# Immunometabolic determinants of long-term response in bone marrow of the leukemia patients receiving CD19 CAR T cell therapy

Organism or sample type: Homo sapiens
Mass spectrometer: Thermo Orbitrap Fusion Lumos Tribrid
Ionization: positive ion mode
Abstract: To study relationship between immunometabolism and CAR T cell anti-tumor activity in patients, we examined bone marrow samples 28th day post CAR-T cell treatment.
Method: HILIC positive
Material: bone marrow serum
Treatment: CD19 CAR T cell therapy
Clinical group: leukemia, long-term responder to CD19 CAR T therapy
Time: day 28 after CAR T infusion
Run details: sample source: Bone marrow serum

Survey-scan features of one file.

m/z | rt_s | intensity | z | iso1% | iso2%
173.1325 | 57 | 4.6e5 | - | - | -
198.1852 | 57 | 4.5e5 | - | - | -
462.3942 | 57 | 4.1e5 | - | - | -
229.1993 | 57 | 3.3e5 | - | - | -
446.1807 | 57 | 2.5e5 | - | - | -
373.2221 | 57 | 2.4e5 | - | - | -
270.2425 | 57 | 2.3e5 | - | - | -
336.3110 | 57 | 2.1e5 | - | - | -
417.3727 | 58 | 1.3e6 | - | - | -
454.3377 | 58 | 1.1e6 | - | - | -
396.2954 | 58 | 1.1e6 | - | - | -
435.3831 | 58 | 1.1e6 | - | - | -
439.3784 | 58 | 7.8e5 | - | - | -
512.3793 | 58 | 7.4e5 | - | - | -
369.3365 | 58 | 7.2e5 | - | - | -
284.2949 | 58 | 6.6e5 | - | - | -
415.3572 | 58 | 6.5e5 | - | - | -
354.3368 | 58 | 6.4e5 | - | - | -
394.3528 | 58 | 5.8e5 | - | - | -
407.3523 | 58 | 5.5e5 | - | - | -
87.0440 | 58 | 4.7e5 | - | - | -
156.1131 | 58 | 4.7e5 | - | - | -
443.3521 | 58 | 3.1e5 | - | - | -
383.3308 | 58 | 3.1e5 | - | - | -
399.3256 | 58 | 2.8e5 | - | - | -
432.3557 | 58 | 2.7e5 | - | - | -
211.1692 | 58 | 2.4e5 | - | - | -
319.2843 | 58 | 1.8e5 | - | - | -
291.1946 | 58 | 1.7e5 | - | - | -
452.3947 | 58 | 1.6e5 | - | - | -
403.2844 | 58 | 1.3e6 | - | - | -
352.3210 | 58 | 1.2e6 | 1 | 30 | -
256.2635 | 58 | 9.3e5 | - | - | -
249.2577 | 58 | 8.4e5 | - | - | -
556.4059 | 58 | 6.4e5 | - | - | -
437.3625 | 58 | 4.6e5 | - | - | -
191.0703 | 58 | 2.4e5 | - | - | -
368.3150 | 58 | 1.9e5 | - | - | -
247.2421 | 59 | 1.7e6 | - | - | -
337.2738 | 59 | 1.6e6 | - | - | -
790.5880 | 59 | 1.4e6 | - | - | -
134.0600 | 59 | 1.4e6 | - | - | -
383.3157 | 59 | 1.3e6 | - | - | -
440.3223 | 59 | 1.2e6 | - | - | -
484.3664 | 59 | 1.2e6 | - | - | -
498.3639 | 59 | 1.1e6 | - | - | -
513.3864 | 59 | 9.4e5 | - | - | -
437.3988 | 59 | 6.1e5 | - | - | -
438.3791 | 59 | 5.6e5 | - | - | -
535.4719 | 59 | 4.8e5 | - | - | -
83.0855 | 59 | 3.7e5 | - | - | -
336.3262 | 59 | 1.1e6 | - | - | -
343.1289 | 59 | 1.1e6 | - | - | -
382.2798 | 59 | 8.1e5 | - | - | -
564.4216 | 59 | 5.6e5 | - | - | -
407.3886 | 60 | 1.8e6 | - | - | -
423.3835 | 60 | 1.6e6 | - | - | -
255.2319 | 60 | 1.2e6 | - | - | -
455.3449 | 60 | 1.1e6 | - | - | -
395.3523 | 60 | 7.5e5 | - | - | -
126.1364 | 60 | 7.1e5 | - | - | -
213.1123 | 60 | 7.0e5 | - | - | -
115.0542 | 60 | 4.8e5 | - | - | -
431.3158 | 60 | 4.6e5 | - | - | -
369.2636 | 60 | 1.7e6 | - | - | -
462.3366 | 60 | 1.5e6 | - | - | -
351.2530 | 60 | 1.3e6 | - | - | -
107.0855 | 61 | 1.3e6 | - | - | -
135.1168 | 61 | 8.9e5 | - | - | -
506.3627 | 61 | 1.6e6 | - | - | -
531.4410 | 61 | 1.3e6 | - | - | -
161.1325 | 61 | 1.3e6 | - | - | -
545.4079 | 61 | 1.2e6 | - | - | -
545.4931 | 61 | 6.3e5 | - | - | -
389.3415 | 62 | 1.8e6 | - | - | -
404.3605 | 62 | 1.5e6 | - | - | -
293.2113 | 62 | 1.4e6 | - | - | -
193.1588 | 62 | 1.3e6 | - | - | -
133.1011 | 62 | 1.3e6 | - | - | -
121.1012 | 62 | 1.0e6 | - | - | -
123.1168 | 62 | 9.5e5 | - | - | -
175.1481 | 62 | 9.4e5 | - | - | -
79.0417 | 62 | 7.7e5 | - | - | -
766.5731 | 68 | 9.8e5 | - | - | -
239.1056 | 68 | 6.9e5 | - | - | -
428.3736 | 68 | 1.1e6 | - | - | -
756.5524 | 68 | 1.0e6 | - | - | -
126.1364 | 68 | 7.4e5 | - | - | -
689.5587 | 69 | 1.1e6 | - | - | -
733.5569 | 69 | 6.0e5 | - | - | -
734.5664 | 69 | 4.7e5 | - | - | -
134.0600 | 70 | 6.1e5 | - | - | -
508.3758 | 70 | 6.0e5 | - | - | -
258.1651 | 70 | 7.4e5 | - | - | -
570.3549 | 71 | 1.4e6 | - | - | -
342.2484 | 71 | 9.9e5 | - | - | -
311.2061 | 71 | 5.7e5 | - | - | -
480.3446 | 72 | 1.5e6 | - | - | -
386.2746 | 72 | 1.1e6 | - | - | -
256.0751 | 72 | 9.4e5 | - | - | -
430.3010 | 72 | 9.1e5 | - | - | -
305.1606 | 72 | 8.2e5 | - | - | -
546.3549 | 72 | 1.5e6 | - | - | -
372.2590 | 72 | 1.0e6 | - | - | -
267.1803 | 72 | 9.3e5 | - | - | -
328.2332 | 73 | 1.2e6 | - | - | -
416.2852 | 73 | 6.9e5 | - | - | -
209.1383 | 73 | 5.0e5 | - | - | -
256.8507 | 74 | 5.5e5 | - | - | -
114.0662 | 74 | 2.9e5 | - | - | -
340.0718 | 74 | 1.0e6 | - | - | -
89.0597 | 74 | 2.4e5 | - | - | -
384.7717 | 75 | 6.8e5 | - | - | -
573.4077 | 75 | 3.4e5 | - | - | -
200.0376 | 75 | 3.3e5 | - | - | -
255.0624 | 76 | 4.9e5 | - | - | -
281.1955 | 76 | 4.2e5 | - | - | -
148.0968 | 76 | 2.9e5 | - | - | -
289.2567 | 76 | 2.6e5 | - | - | -
415.2104 | 76 | 2.5e5 | - | - | -
181.1587 | 76 | 8.0e5 | - | - | -
163.1481 | 76 | 4.6e5 | - | - | -
253.0196 | 76 | 3.5e5 | - | - | -
350.1577 | 76 | 2.7e5 | - | - | -
199.1693 | 77 | 7.9e5 | - | - | -
400.2905 | 77 | 5.5e5 | - | - | -
502.3580 | 77 | 3.1e5 | - | - | -
81.0447 | 77 | 9.0e5 | - | - | -
99.0553 | 77 | 7.2e5 | - | - | -
322.2952 | 77 | 2.9e5 | - | - | -
292.1182 | 77 | 2.6e5 | - | - | -
197.1073 | 77 | 2.5e5 | - | - | -
177.0910 | 77 | 2.3e5 | - | - | -
271.1443 | 78 | 1.3e6 | - | - | -
225.1025 | 78 | 7.9e5 | - | - | -
383.2040 | 78 | 6.8e5 | - | - | -
301.1185 | 78 | 6.7e5 | - | - | -
160.0869 | 78 | 2.4e5 | - | - | -
338.1575 | 78 | 1.9e5 | - | - | -
361.2220 | 78 | 1.3e6 | - | - | -
241.0972 | 78 | 9.0e5 | - | - | -
91.0542 | 78 | 7.8e5 | - | - | -
255.1130 | 78 | 6.9e5 | - | - | -
253.0970 | 78 | 5.9e5 | - | - | -
478.1974 | 78 | 4.9e5 | - | - | -
211.1230 | 78 | 4.9e5 | - | - | -
287.1391 | 78 | 4.0e5 | - | - | -
94.0651 | 78 | 2.0e5 | - | - | -
171.0553 | 78 | 1.7e5 | - | - | -
445.1774 | 79 | 8.6e5 | 1 | 37 | -
325.2221 | 79 | 6.2e5 | - | - | -
444.3165 | 79 | 6.1e5 | - | - | -
153.1274 | 79 | 4.4e5 | - | - | -
243.1826 | 79 | 3.5e5 | - | - | -
592.4934 | 79 | 6.5e5 | - | - | -
161.1325 | 79 | 5.3e5 | - | - | -
171.1379 | 79 | 5.2e5 | - | - | -
280.1366 | 79 | 5.1e5 | - | - | -
313.2739 | 79 | 5.1e5 | - | - | -
594.5091 | 79 | 3.7e5 | - | - | -
495.4040 | 80 | 9.5e5 | - | - | -
490.2797 | 80 | 6.1e5 | - | - | -
293.2112 | 80 | 4.2e5 | - | - | -
497.4199 | 80 | 3.9e5 | - | - | -
151.1118 | 80 | 3.4e5 | - | - | -
457.3679 | 80 | 3.2e5 | - | - | -
235.2421 | 80 | 3.1e5 | - | - | -
233.1649 | 80 | 2.4e5 | - | - | -
597.5082 | 81 | 1.4e6 | 1 | 34 | -
557.4566 | 81 | 1.1e6 | - | - | -
561.4867 | 81 | 1.1e6 | 1 | 39 | -
105.0698 | 81 | 9.2e5 | - | - | -
547.4355 | 81 | 8.9e5 | 1 | 40 | -
573.4511 | 81 | 8.8e5 | 1 | 32 | -
558.4724 | 81 | 7.8e5 | - | - | -
510.4151 | 81 | 4.6e5 | - | - | -
121.1012 | 81 | 4.4e5 | - | - | -
533.4559 | 81 | 4.3e5 | - | - | -
293.2476 | 81 | 4.0e5 | - | - | -
318.0519 | 81 | 3.7e5 | - | - | -
617.4747 | 81 | 3.4e5 | - | - | -
97.1011 | 81 | 3.1e5 | - | - | -
137.0960 | 81 | 3.1e5 | - | - | -
421.3678 | 81 | 3.0e5 | - | - | -
314.2177 | 81 | 2.8e5 | - | - | -
305.2477 | 81 | 2.8e5 | - | - | -
438.3790 | 81 | 2.7e5 | - | - | -
570.3557 | 81 | 2.5e5 | - | - | -
449.3624 | 81 | 1.8e6 | 1 | 32 | -
415.3571 | 81 | 1.7e6 | 1 | 28 | -
245.2264 | 81 | 1.6e6 | 1 | 20 | -
403.3571 | 81 | 1.6e6 | - | - | -
614.5347 | 81 | 1.5e6 | 1 | 46 | -
493.3884 | 81 | 1.3e6 | - | - | -
189.1638 | 81 | 1.0e6 | - | - | -
109.1012 | 81 | 9.4e5 | - | - | -
389.3415 | 81 | 8.0e5 | - | - | -
451.3781 | 81 | 7.9e5 | - | - | -
488.3428 | 81 | 7.3e5 | - | - | -
392.3606 | 81 | 7.3e5 | - | - | -
